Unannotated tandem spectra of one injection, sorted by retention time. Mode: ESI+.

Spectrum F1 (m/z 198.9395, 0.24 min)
#Ion m/z;Int.
84.9598;18
102.9700;3
134.9989;21
135.9995;2
153.0093;9
162.9938;23
163.9943;3
172.9779;9
182.9619;2
190.9886;100
191.9897;11

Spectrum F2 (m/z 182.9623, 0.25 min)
#Ion m/z;Int.
70.9524;8
76.9588;9
119.0188;9
134.9987;91
136.0004;20
143.0189;12
144.9840;12
153.0097;73
158.9720;21
161.0288;12
162.9939;100
163.9951;13
172.9778;19
176.9827;20

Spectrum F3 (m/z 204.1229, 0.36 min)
#Ion m/z;Int.
70.0655;11
72.0810;11
84.0446;20
84.0807;17
85.0285;25
87.0441;10
101.0599;19
112.0757;9
116.0705;12
126.0552;26
126.0915;17
130.0864;10
138.0550;19
140.0708;14
144.0657;25
144.1019;78
158.0811;18
158.1174;15
185.1647;9
186.0761;22
186.1124;71
204.1211;100

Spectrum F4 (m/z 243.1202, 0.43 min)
#Ion m/z;Int.
70.0654;12
86.0965;5
88.0392;4
98.0973;4
100.0763;6
128.0699;7
140.0703;6
152.0710;6
153.1029;5
158.0248;11
180.0647;8
196.0976;5
225.1094;6
243.1176;100

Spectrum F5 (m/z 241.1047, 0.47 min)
#Ion m/z;Int.
152.0706;16
182.0405;4
196.0973;4
241.1029;100

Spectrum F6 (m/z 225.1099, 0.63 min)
#Ion m/z;Int.
152.0708;21
165.0544;6
208.0964;8
225.1083;100

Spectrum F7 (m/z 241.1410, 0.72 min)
#Ion m/z;Int.
72.9373;5
114.9322;5
154.9789;14
156.9949;18
175.0048;17
198.0205;12
218.9954;14
241.1411;100

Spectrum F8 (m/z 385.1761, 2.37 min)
#Ion m/z;Int.
58.0656;100
100.9214;3
162.0548;5
188.2299;4
213.7872;4
224.8087;4
227.2586;4
286.0897;5
322.1071;4
340.1199;6
385.1764;21

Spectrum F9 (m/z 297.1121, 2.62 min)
#Ion m/z;Int.
115.9428;7
121.0646;7
123.0439;85
129.0542;12
145.0646;22
149.0597;34
156.9319;7
161.0598;18
187.0754;36
227.1069;9
233.1157;8
237.0915;12
251.0684;8
251.1077;13
255.1023;11
279.0662;14
279.1015;73
280.1064;15
297.1100;100

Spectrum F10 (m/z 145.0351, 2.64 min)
#Ion m/z;Int.
84.9598;4
93.0366;2
97.0076;7
104.0086;2
117.0696;3
121.9663;5
122.0192;100

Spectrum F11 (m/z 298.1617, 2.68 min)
#Ion m/z;Int.
121.0282;10
123.0437;12
124.9754;6
144.9624;6
147.1679;5
180.8365;6
239.0699;6
253.0864;13
281.0812;10
293.2111;6
298.1635;100

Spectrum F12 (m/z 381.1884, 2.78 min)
#Ion m/z;Int.
57.9327;5
76.9597;7
95.0495;6
346.3236;7
363.1779;11
381.1856;100

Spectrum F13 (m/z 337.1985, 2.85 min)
#Ion m/z;Int.
50.9619;4
154.1382;5
175.8582;4
204.7679;5
337.1990;100

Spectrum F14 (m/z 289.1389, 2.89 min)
#Ion m/z;Int.
62.9822;8
67.0548;5
83.0853;6
85.0644;6
90.9767;12
109.1012;8
121.0290;6
121.1005;7
160.8436;6
242.1165;7
271.1285;10
289.1385;100

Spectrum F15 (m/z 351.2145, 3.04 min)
#Ion m/z;Int.
111.9541;6
124.1587;6
132.8264;5
145.0289;5
259.2836;5
289.1737;6
293.1341;6
351.2149;100

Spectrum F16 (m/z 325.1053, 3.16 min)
#Ion m/z;Int.
68.8784;12
109.0640;12
119.0862;14
123.0414;21
201.1097;12
203.1797;14
325.1026;100

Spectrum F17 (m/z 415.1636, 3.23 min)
#Ion m/z;Int.
62.0491;2
65.0643;2
123.0416;4
123.9227;3
216.0499;3
227.0586;26
245.0447;6
245.0696;100
246.0740;7
249.7280;3
263.0803;62
297.0458;3
415.1636;27

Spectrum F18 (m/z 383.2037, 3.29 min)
#Ion m/z;Int.
58.0656;13
63.9321;5
88.0845;5
152.9498;5
324.0857;6
340.1181;8
383.2010;100

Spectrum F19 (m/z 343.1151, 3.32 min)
#Ion m/z;Int.
143.0063;3
343.1154;100

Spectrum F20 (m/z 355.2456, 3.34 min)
#Ion m/z;Int.
187.1193;7
329.8976;6
355.2454;100

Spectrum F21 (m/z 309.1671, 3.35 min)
#Ion m/z;Int.
59.0494;3
63.9505;2
85.0148;2
107.0851;2
109.0651;2
109.1011;3
123.1168;2
125.0963;2
172.2059;2
247.1650;2
273.1829;3
291.1558;7
291.1937;5
309.1668;100

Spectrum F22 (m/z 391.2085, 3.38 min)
#Ion m/z;Int.
71.1010;5
97.9746;5
149.0231;13
373.1999;18
391.2118;100

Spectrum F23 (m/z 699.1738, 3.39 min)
#Ion m/z;Int.
56.9271;3
68.9093;3
76.0951;3
135.8190;3
217.9203;3
249.0438;9
299.0934;6
307.0618;4
317.1068;4
325.0742;31
343.0851;40
344.0896;5
361.1733;5
369.0644;82
370.0666;8
387.0750;100
388.0785;6
410.3054;4

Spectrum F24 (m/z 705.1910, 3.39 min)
#Ion m/z;Int.
93.0188;7
257.0598;7
327.1628;7
331.0906;12
375.0807;100
376.0822;11

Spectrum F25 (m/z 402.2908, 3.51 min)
#Ion m/z;Int.
62.0152;11
111.0438;12
125.8828;14
168.1656;11
180.7814;13
325.7514;12
369.1791;13
402.2909;100

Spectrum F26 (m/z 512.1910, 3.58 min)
#Ion m/z;Int.
68.9314;6
89.0598;9
104.8568;6
312.0988;7
340.1544;7
408.3939;6
413.1379;10
423.1221;100
424.1253;15
441.1335;16
459.0854;6
459.1421;37

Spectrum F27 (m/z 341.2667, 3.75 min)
#Ion m/z;Int.
62.0794;9
69.0701;14
78.9661;12
83.0854;13
93.0259;11
98.0965;19
104.9599;12
109.0648;13
126.0913;21
230.1840;13
278.1252;19
310.1536;25
341.2642;100

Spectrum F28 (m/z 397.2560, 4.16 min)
#Ion m/z;Int.
123.0416;5
193.0849;5
209.0780;14
397.2560;100

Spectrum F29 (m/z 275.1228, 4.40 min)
#Ion m/z;Int.
91.0540;5
95.0856;5
147.1167;6
150.0913;5
189.0434;6
217.1219;7
226.7866;5
257.1895;5
265.1388;14
275.1234;100

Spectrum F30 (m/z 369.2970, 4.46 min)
#Ion m/z;Int.
65.0141;4
68.8789;4
82.0942;5
131.0238;5
151.1050;5
209.0776;7
369.2979;100

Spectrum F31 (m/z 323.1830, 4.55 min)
#Ion m/z;Int.
69.0702;7
81.0700;13
94.9217;6
95.0853;11
109.1011;7
123.1170;6
130.0000;5
137.1328;6
158.0511;6
197.8262;8
203.8592;6
225.8448;6
235.1296;10
265.1035;13
305.2462;7
313.9856;7
323.1831;100

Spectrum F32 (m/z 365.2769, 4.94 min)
#Ion m/z;Int.
126.0527;100
190.0877;20
240.2324;54
262.2139;75
307.2716;64
346.9256;21

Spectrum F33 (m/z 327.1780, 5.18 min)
#Ion m/z;Int.
50.9343;5
51.9622;6
95.0157;8
95.0857;10
109.1017;7
112.1382;7
123.0414;10
265.1583;8
327.1773;100

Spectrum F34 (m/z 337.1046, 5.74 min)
#Ion m/z;Int.
67.0403;4
97.0640;4
102.0985;5
218.9303;6
337.1046;100

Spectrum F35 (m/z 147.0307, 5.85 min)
#Ion m/z;Int.
64.9276;2
97.0076;5
122.0191;5
123.9643;15
124.0149;100
142.0254;12
147.0308;3

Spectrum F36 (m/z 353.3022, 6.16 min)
#Ion m/z;Int.
123.0417;16
193.0833;6
209.0786;6
297.7946;5
353.3022;100

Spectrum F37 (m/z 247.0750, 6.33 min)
#Ion m/z;Int.
124.0867;16
247.0752;100

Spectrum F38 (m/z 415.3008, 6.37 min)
#Ion m/z;Int.
70.0913;2
115.0365;38
119.0852;9
123.0409;2
161.1331;2
230.1929;2
255.2108;2
259.7374;2
323.2556;3
397.3091;7
415.3031;100

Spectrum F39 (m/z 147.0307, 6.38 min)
#Ion m/z;Int.
64.9276;4
97.0074;3
119.0857;3
122.0190;6
123.9643;20
124.0148;100
142.0254;11
147.0308;4

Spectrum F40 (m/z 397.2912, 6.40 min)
#Ion m/z;Int.
80.1135;6
84.8876;8
123.0414;9
209.0777;21
237.1111;10
239.2614;8
283.9631;8
330.2669;8
397.2928;100

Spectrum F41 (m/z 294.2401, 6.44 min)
#Ion m/z;Int.
55.0816;4
81.0701;5
87.0426;4
90.9766;11
123.0415;13
179.0679;12
195.0990;12
237.1097;34
294.2404;100

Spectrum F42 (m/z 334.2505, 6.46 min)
#Ion m/z;Int.
95.0853;100
109.1017;79
184.0074;87
315.2239;73

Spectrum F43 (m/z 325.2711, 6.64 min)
#Ion m/z;Int.
52.9933;5
66.8906;5
68.0098;6
75.9398;6
108.9992;6
123.0415;10
179.0681;7
193.0833;7
202.2317;6
237.1095;16
267.1205;12
286.8592;6
325.2711;100

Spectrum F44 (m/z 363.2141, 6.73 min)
#Ion m/z;Int.
90.9767;24
99.0037;5
217.7677;6
340.8493;6
345.2467;6
363.2142;100

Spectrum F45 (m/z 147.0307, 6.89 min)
#Ion m/z;Int.
64.9275;8
91.0541;2
97.0076;5
105.0697;3
105.9535;5
119.0854;5
122.0190;6
123.9643;45
124.0148;100
130.0289;2
142.0255;13
147.0308;4

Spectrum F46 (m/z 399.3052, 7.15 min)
#Ion m/z;Int.
57.9592;3
59.9418;4
64.9778;12
70.0577;4
104.9299;4
123.0418;9
194.9348;5
242.1434;5
252.3010;6
399.3083;100

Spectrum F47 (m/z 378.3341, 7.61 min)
#Ion m/z;Int.
65.9952;6
66.9930;6
109.1006;8
228.1667;7
378.3354;100

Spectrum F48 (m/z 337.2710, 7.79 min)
#Ion m/z;Int.
52.9648;2
64.9777;15
83.0411;2
108.0756;3
109.1010;4
125.0205;4
223.0978;3
237.8149;3
279.1194;3
337.2712;100

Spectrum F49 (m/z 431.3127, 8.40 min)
#Ion m/z;Int.
71.0754;5
90.9766;69
94.9107;6
123.0414;13
158.9638;42
183.1799;5
226.9518;40
254.9519;6
301.0750;6
431.3113;100

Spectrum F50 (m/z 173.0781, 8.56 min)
#Ion m/z;Int.
54.9710;5
79.9900;7
83.9649;7
105.9147;6
173.0790;100

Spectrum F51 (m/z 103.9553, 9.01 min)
#Ion m/z;Int.
58.0655;10
62.9294;100
68.9395;3

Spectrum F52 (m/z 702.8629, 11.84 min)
#Ion m/z;Int.
90.9766;52
158.9642;61
226.9514;100
294.9376;4
362.9264;11

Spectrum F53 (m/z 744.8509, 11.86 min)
#Ion m/z;Int.
64.9778;51
85.0605;3
90.9764;5
182.0240;4
200.9522;100
226.9508;5
311.3363;4
336.9267;20
433.9363;5
464.2984;4

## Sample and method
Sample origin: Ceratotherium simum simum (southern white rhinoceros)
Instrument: Q Exactive
Study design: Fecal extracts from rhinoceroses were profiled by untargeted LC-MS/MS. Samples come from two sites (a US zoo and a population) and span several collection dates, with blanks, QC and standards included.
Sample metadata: health: healthy; sex: male; material: feces; extract: methanol-water (1:1); method: C18 reverse phase, positive ESI, Q Exactive
Study: SD Zoo - Rhino fecal samples 2019
Keywords: Rhino, fecal
Accession: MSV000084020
